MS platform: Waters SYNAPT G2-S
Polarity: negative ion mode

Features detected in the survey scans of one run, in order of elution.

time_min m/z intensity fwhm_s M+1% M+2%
0.70 457.298 2.6e2 99 - -
0.70 336.225 2.4e2 32 - -
0.70 295.177 2.1e2 40 - -
0.70 160.984 2.1e2 32 - -
0.70 379.170 2.0e2 47 - -
0.70 240.029 2.0e2 49 - -
0.75 267.146 5.6e2 21 - -
0.75 311.219 5.5e2 21 - -
0.75 387.103 3.4e2 318 - -
0.75 154.071 2.3e2 35 - -
0.75 792.427 1.4e2 32 - -
0.81 239.131 5.9e2 26 - -
0.81 195.145 5.4e2 24 - -
0.81 210.889 3.8e2 17 - -
0.86 267.197 2.8e2 15 - -
0.91 269.212 5.4e2 35 - -
0.91 441.236 4.6e2 40 - -
0.91 157.940 2.1e2 116 - -
0.91 206.014 2.0e2 29 - -
0.91 348.947 1.7e2 23 - -
0.96 295.226 5.7e2 32 - -
0.96 568.236 4.6e2 14 - -
0.96 134.058 2.2e2 75 - -
0.96 742.447 1.8e2 43 - -
1.04 221.159 6.1e2 14 - -
1.04 190.019 2.4e2 53 - -
1.04 228.802 1.6e2 20 - -
1.09 544.238 2.5e2 17 - -
1.09 196.993 1.9e2 26 - -
1.09 363.103 1.7e2 32 - -
1.09 409.133 1.7e2 29 - -
1.14 579.205 2.6e2 43 - -
1.14 269.140 1.8e2 49 - -
1.14 283.227 1.6e2 29 - -
1.19 243.199 2.3e2 35 - -
1.19 491.320 2.0e2 23 - -
1.19 162.902 1.8e2 107 - -
1.19 93.047 1.6e2 46 - -
1.19 345.132 1.4e2 29 - -
1.24 280.156 2.4e2 18 - -
1.24 239.033 2.3e2 26 - -
1.24 313.198 2.0e2 38 - -
1.24 382.173 1.8e2 35 - -
1.29 282.251 3.1e2 55 - -
1.29 300.260 1.8e2 23 - -
1.34 592.327 3.9e2 17 - -
1.34 338.117 2.3e2 35 - -
1.34 239.061 2.1e2 15 - -
1.34 131.003 2.0e2 50 - -
1.34 185.970 1.9e2 29 - -
1.34 475.152 1.8e2 61 - -
1.34 253.083 1.7e2 32 - -
1.34 336.224 1.7e2 35 - -
1.34 441.284 1.6e2 32 - -
1.34 223.124 1.5e2 29 - -
1.39 369.165 2.4e2 64 - -
1.39 209.089 2.3e2 14 - -
1.39 323.156 2.1e2 26 - -
1.39 157.096 1.7e2 26 - -
1.39 401.111 1.6e2 26 - -
1.44 337.163 2.9e2 20 - -
1.44 585.329 2.3e2 41 - -
1.52 103.988 4.0e2 58 - -
1.52 275.091 2.3e2 67 - -
1.52 209.108 2.0e2 29 - -
1.52 385.177 1.5e2 14 - -
1.57 524.273 3.5e2 15 - -
1.57 182.882 3.0e2 64 - -
1.57 497.311 2.7e2 128 - -
1.57 184.033 1.9e2 35 - -
1.57 144.992 1.9e2 72 - -
1.57 323.120 1.8e2 61 - -
1.57 231.935 1.8e2 52 - -
1.57 290.139 1.4e2 29 - -
1.57 323.016 1.2e2 17 - -
1.62 381.164 4.5e2 58 - -
1.62 93.058 2.5e2 84 - -
1.62 222.046 2.0e2 20 - -
1.62 544.284 1.8e2 29 - -
1.62 244.988 1.3e2 43 - -
1.67 171.111 2.5e2 195 - -
1.67 67.042 2.2e2 87 - -
1.67 196.908 1.8e2 58 - -
1.67 211.140 1.5e2 29 - -
1.72 202.000 2.6e2 122 - -
1.72 240.029 2.5e2 81 - -
1.72 347.110 1.9e2 29 - -
1.72 243.182 1.7e2 72 - -
1.72 169.096 1.6e2 26 - -
1.77 585.331 2.2e2 44 - -
1.77 199.032 2.1e2 102 - -
1.77 194.913 1.9e2 87 - -
1.77 155.960 1.9e2 38 - -
1.77 159.904 1.9e2 20 - -
1.82 238.075 2.5e2 131 - -
1.82 167.116 1.9e2 113 - -
1.82 348.946 1.7e2 35 - -
1.82 237.117 1.7e2 44 - -
1.82 274.982 1.7e2 58 - -
1.82 196.993 1.6e2 73 - -
1.87 327.121 3.3e2 305 - -
1.87 788.925 2.6e2 55 - -
1.87 166.042 2.2e2 75 - -
1.87 209.051 1.9e2 37 - -
1.92 371.235 2.1e2 99 - -
1.92 379.169 2.1e2 35 - -
1.92 144.992 1.9e2 72 - -
1.92 185.018 1.9e2 44 - -
1.92 129.986 1.9e2 55 - -
1.92 156.885 1.4e2 35 - -
2.00 354.140 4.8e2 29 - -
2.00 159.989 2.9e2 23 - -
2.00 115.000 2.6e2 177 - -
2.00 395.249 2.4e2 90 - -
2.00 323.154 2.3e2 20 - -
2.00 208.031 1.7e2 43 - -
2.05 383.141 2.0e2 52 - -
2.05 295.188 1.9e2 40 - -
2.05 190.020 1.9e2 29 - -
2.05 378.145 1.8e2 41 - -
2.05 179.889 1.5e2 35 - -
2.10 313.198 3.1e2 29 - -
2.15 385.189 2.8e2 38 - -
2.15 339.246 2.5e2 20 - -
2.15 409.177 2.0e2 15 - -
2.15 251.167 1.9e2 35 - -
2.15 471.313 1.8e2 35 - -
2.15 316.946 1.6e2 26 - -
2.15 283.155 1.4e2 41 - -
2.20 474.263 2.4e2 26 - -
2.20 579.211 2.0e2 73 - -
2.20 666.015 1.9e2 29 - -
2.20 180.920 1.7e2 21 - -
2.20 235.069 1.5e2 44 - -
2.20 441.186 1.3e2 32 - -
2.25 212.985 2.5e2 119 - -
2.25 249.034 2.1e2 37 - -
2.25 309.203 2.0e2 64 - -
2.25 491.317 1.8e2 61 - -
2.25 215.097 1.8e2 58 - -
2.25 411.228 1.7e2 50 - -
2.25 382.223 1.5e2 24 - -
2.25 146.949 1.4e2 29 - -
2.30 410.149 3.4e2 102 - -
2.30 279.126 1.9e2 113 - -
2.30 225.084 1.9e2 55 - -
2.30 267.233 1.8e2 20 - -
2.30 405.252 1.7e2 14 - -
2.30 383.132 1.7e2 18 - -
2.30 469.265 1.6e2 20 - -
2.30 237.049 1.5e2 23 - -
2.35 544.281 2.5e2 52 - -
2.35 222.046 2.1e2 81 - -
2.35 214.056 2.0e2 58 - -
2.35 423.146 2.0e2 17 - -
2.35 160.984 1.9e2 72 - -
2.35 395.159 1.7e2 58 - -
2.35 817.450 1.3e2 26 - -
2.40 217.116 2.7e2 113 - -
2.40 243.971 2.2e2 113 - -
2.40 296.044 2.2e2 32 - -
2.40 131.023 2.0e2 84 - -
2.48 379.177 2.1e2 26 - -
2.48 193.060 1.8e2 52 - -
2.48 337.168 1.8e2 26 - -
2.48 239.032 1.7e2 29 - -
2.48 415.304 1.5e2 35 - -
2.48 260.110 1.5e2 23 - -
2.48 286.144 1.4e2 23 - -
2.48 271.155 1.4e2 23 - -
2.48 372.099 1.3e2 23 - -
2.53 621.299 2.2e2 35 - -
2.53 655.379 1.6e2 29 - -
2.53 202.037 1.4e2 29 - -
2.58 510.288 3.4e2 180 - -
2.58 806.351 3.2e2 113 - -
2.58 243.163 2.1e2 35 - -
2.58 206.016 1.8e2 93 - -
2.63 215.134 2.5e2 110 - -
2.63 351.246 2.4e2 26 - -
2.63 378.908 2.0e2 32 - -
2.63 134.058 1.6e2 26 - -
2.68 941.564 5.7e2 64 - -
2.68 353.156 4.8e2 152 - -
2.68 323.216 4.7e2 18 - -
2.68 310.929 3.2e2 50 - -
2.68 277.181 2.8e2 70 - -
2.68 368.228 2.7e2 35 - -
2.68 377.152 2.7e2 55 - -
2.68 199.104 2.6e2 110 - -
2.68 235.930 2.5e2 163 - -
2.68 267.160 2.2e2 18 - -
2.68 113.937 2.2e2 67 - -
2.68 213.118 2.1e2 35 - -
2.68 210.047 2.0e2 90 - -
2.68 267.125 1.7e2 41 - -
2.68 229.094 1.7e2 64 - -
2.68 337.232 1.6e2 21 - -
2.68 964.571 1.4e2 41 - -
2.73 1064.559 4.7e2 82 50 -
